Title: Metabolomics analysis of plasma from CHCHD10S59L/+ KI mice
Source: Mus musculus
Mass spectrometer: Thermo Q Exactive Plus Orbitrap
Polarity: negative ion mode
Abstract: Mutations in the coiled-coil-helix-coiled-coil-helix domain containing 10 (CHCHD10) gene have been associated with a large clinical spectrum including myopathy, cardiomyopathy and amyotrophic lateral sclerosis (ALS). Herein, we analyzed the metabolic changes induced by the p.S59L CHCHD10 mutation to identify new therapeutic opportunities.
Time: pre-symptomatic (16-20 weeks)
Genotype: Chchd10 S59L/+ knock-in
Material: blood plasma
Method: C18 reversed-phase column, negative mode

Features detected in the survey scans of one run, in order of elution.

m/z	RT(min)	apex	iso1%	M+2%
476.922	0.67	4.5e5	29	-
690.844	0.67	4.3e5	-	-
427.858	0.67	4.1e5	-	-
336.856	0.67	3.3e5	-	-
100.932	0.67	2.5e5	-	-
479.869	0.67	2.2e5	-	-
352.913	0.67	1.8e5	-	-
560.887	0.68	1.1e6	26	16
644.851	0.68	9.4e5	22	-
371.901	0.68	8.4e5	-	-
712.838	0.68	7.1e5	20	-
628.874	0.68	6.9e5	24	22
660.825	0.68	6.5e5	-	-
592.838	0.68	5.8e5	-	-
411.882	0.68	5.1e5	-	-
696.861	0.68	4.3e5	19	27
184.915	0.68	3.6e5	-	-
456.864	0.68	3.5e5	-	-
544.910	0.68	3.1e5	-	-
495.846	0.68	2.7e5	-	-
507.877	0.68	2.5e5	-	-
246.936	0.68	2.4e5	-	-
676.800	0.68	2.4e5	-	-
404.843	0.68	2.2e5	-	-
563.834	0.68	2.2e5	-	-
297.901	0.68	2.2e5	-	-
342.873	0.68	2.2e5	-	-
328.904	0.68	2.1e5	-	-
420.842	0.68	1.9e5	-	-
498.917	0.68	9.5e5	20	22
780.824	0.68	4.5e5	-	-
634.892	0.68	4.1e5	33	23
728.813	0.68	4.0e5	-	-
439.889	0.68	3.9e5	-	-
796.798	0.68	3.2e5	27	-
848.811	0.68	2.5e5	-	-
387.876	0.68	2.4e5	-	-
864.784	0.68	2.1e5	39	-
764.848	0.68	2.1e5	-	-
501.863	0.68	2.1e5	-	-
718.856	0.69	7.7e5	22	16
326.905	0.69	7.4e5	-	-
566.904	0.69	7.3e5	-	-
380.913	0.69	5.7e5	-	-
455.863	0.69	2.8e5	-	-
854.831	0.69	2.8e5	-	-
702.880	0.69	2.3e5	-	-
744.787	0.69	1.9e5	-	-
812.771	0.69	1.7e5	-	-
734.830	0.69	1.2e6	24	-
802.818	0.69	8.3e5	-	-
786.842	0.69	4.6e5	37	-
312.926	0.69	1.9e5	-	-
776.811	0.69	1.9e5	60	-
682.817	0.70	1.0e6	13	-
753.813	0.70	3.8e5	-	-
379.918	0.70	3.8e5	-	-
258.918	0.70	3.0e5	-	-
847.806	0.70	2.5e5	-	-
412.866	0.70	1.7e5	-	-
852.785	0.70	1.7e5	-	-
750.804	0.71	9.0e5	20	30
855.794	0.71	2.6e5	54	-
792.861	0.71	2.4e5	-	-
771.833	0.71	2.4e5	53	-
548.841	0.71	2.1e5	-	-
842.827	0.71	1.7e5	-	-
839.820	0.71	1.7e5	-	-
818.792	0.71	6.9e5	28	22
478.854	0.71	6.0e5	-	-
410.867	0.71	4.9e5	-	-
766.778	0.71	4.6e5	-	-
779.820	0.71	3.7e5	-	-
834.765	0.71	3.2e5	-	-
562.815	0.71	2.8e5	-	-
737.838	0.71	2.6e5	-	-
813.813	0.71	2.6e5	63	-
668.840	0.71	2.4e5	59	-
522.915	0.71	1.9e5	-	-
657.890	0.71	1.7e5	-	-
516.889	0.71	1.7e5	-	-
821.800	0.71	3.4e5	51	-
850.816	0.71	3.3e5	-	-
684.815	0.71	2.4e5	58	-
727.807	0.71	2.1e5	-	-
714.764	0.71	1.8e5	-	-
614.829	0.72	1.0e6	16	24
546.842	0.72	8.7e5	-	-
724.874	0.72	5.8e5	17	-
787.806	0.72	4.1e5	-	-
630.803	0.72	4.1e5	-	-
745.826	0.72	3.3e5	38	-
837.773	0.72	2.4e5	52	-
782.752	0.72	2.2e5	-	-
803.781	0.72	2.2e5	-	-
863.781	0.72	2.2e5	-	-
769.786	0.72	1.9e5	-	-
736.830	0.72	1.8e5	-	-
656.886	0.72	1.1e6	-	-
719.820	0.72	3.1e5	-	-
829.787	0.72	3.0e5	58	-
805.826	0.72	2.5e5	-	-
464.878	0.72	2.4e5	-	-
768.777	0.72	2.1e5	-	-
845.761	0.72	1.8e5	-	-
698.791	0.73	4.5e5	-	-
761.799	0.73	2.8e5	-	-
113.016	0.73	2.6e5	-	-
795.794	0.73	3.3e5	-	-
711.833	0.73	2.9e5	-	-
816.822	0.74	4.8e5	-	-
735.793	0.74	2.5e5	-	-
680.847	0.75	3.6e5	43	-
723.329	0.75	2.9e5	119	-
774.840	0.75	2.4e5	-	-
781.285	0.75	2.3e5	-	-
453.927	0.75	8.8e5	-	-
198.945	0.75	4.2e5	-	-
741.851	0.75	4.1e5	66	-
825.312	0.75	2.7e5	-	-
662.828	0.75	2.4e5	-	-
859.303	0.75	1.9e5	-	-
697.323	0.75	1.7e5	-	-
808.793	0.75	1.7e5	-	-
808.835	0.75	1.0e6	24	-
791.317	0.75	3.6e5	98	-
653.798	0.75	3.4e5	-	-
706.854	0.75	3.3e5	-	-
713.795	0.75	2.5e5	-	-
763.762	0.75	2.4e5	-	-
715.343	0.75	1.9e5	-	-
624.847	0.75	1.8e5	-	-
646.853	0.75	1.8e5	-	-
684.743	0.75	1.7e5	-	-
730.815	0.76	9.0e5	62	-
814.777	0.76	9.0e5	76	24
848.770	0.76	8.7e5	76	-
781.783	0.76	5.4e5	21	-
366.868	0.76	4.8e5	-	-
670.767	0.76	4.3e5	-	-
807.291	0.76	3.7e5	54	-
281.912	0.76	2.6e5	-	-
867.292	0.76	2.6e5	160	-
831.751	0.76	2.4e5	-	-
817.325	0.76	2.2e5	-	-
740.304	0.76	2.2e5	-	-
806.790	0.76	1.2e6	66	-
798.803	0.76	1.0e6	71	-
790.815	0.76	9.0e5	-	-
318.953	0.76	8.3e5	-	-
746.789	0.76	7.0e5	56	-
714.841	0.76	6.0e5	46	-
858.803	0.76	5.5e5	40	-
589.902	0.76	4.4e5	39	-
833.299	0.76	4.0e5	119	-
765.311	0.76	3.8e5	-	-
697.821	0.76	3.7e5	-	-
864.744	0.76	3.6e5	64	-
799.304	0.76	3.3e5	55	-
757.323	0.76	3.0e5	-	-
454.928	0.76	2.8e5	-	-
849.271	0.76	2.8e5	78	-
762.764	0.76	2.2e5	-	-
832.796	0.77	1.1e6	44	-
654.793	0.77	1.0e6	11	-
689.837	0.77	1.0e6	-	-
738.802	0.77	8.8e5	71	23
866.790	0.77	8.5e5	49	-
722.827	0.77	8.2e5	-	-
448.832	0.77	6.5e5	-	-
600.781	0.77	6.2e5	-	-
748.835	0.77	6.1e5	36	-
825.811	0.77	6.1e5	57	-
782.828	0.77	5.0e5	-	-
754.775	0.77	4.8e5	77	-
712.796	0.77	3.6e5	-	-
815.278	0.77	3.5e5	-	-
731.317	0.77	3.2e5	-	-
752.730	0.77	2.8e5	-	-
739.304	0.77	2.8e5	-	-
796.757	0.77	2.4e5	79	-
724.780	0.77	2.0e5	-	-
783.330	0.77	2.0e5	-	-
668.769	0.77	9.9e5	-	-
780.783	0.77	6.9e5	-	-
296.883	0.77	6.2e5	-	-
822.763	0.77	5.2e5	-	-
823.763	0.77	4.8e5	-	-
84.989	0.77	3.6e5	-	-
182.977	0.77	3.3e5	-	-
841.286	0.77	3.0e5	-	-
380.844	0.77	2.6e5	-	-
670.814	0.77	2.4e5	61	-
822.719	0.77	2.2e5	-	-
850.771	0.77	1.9e5	-	-
838.737	0.77	1.8e5	-	-
572.831	0.77	1.7e5	-	-
265.938	0.78	1.1e6	31	-
282.907	0.78	8.0e5	-	-
738.755	0.78	4.9e5	-	-
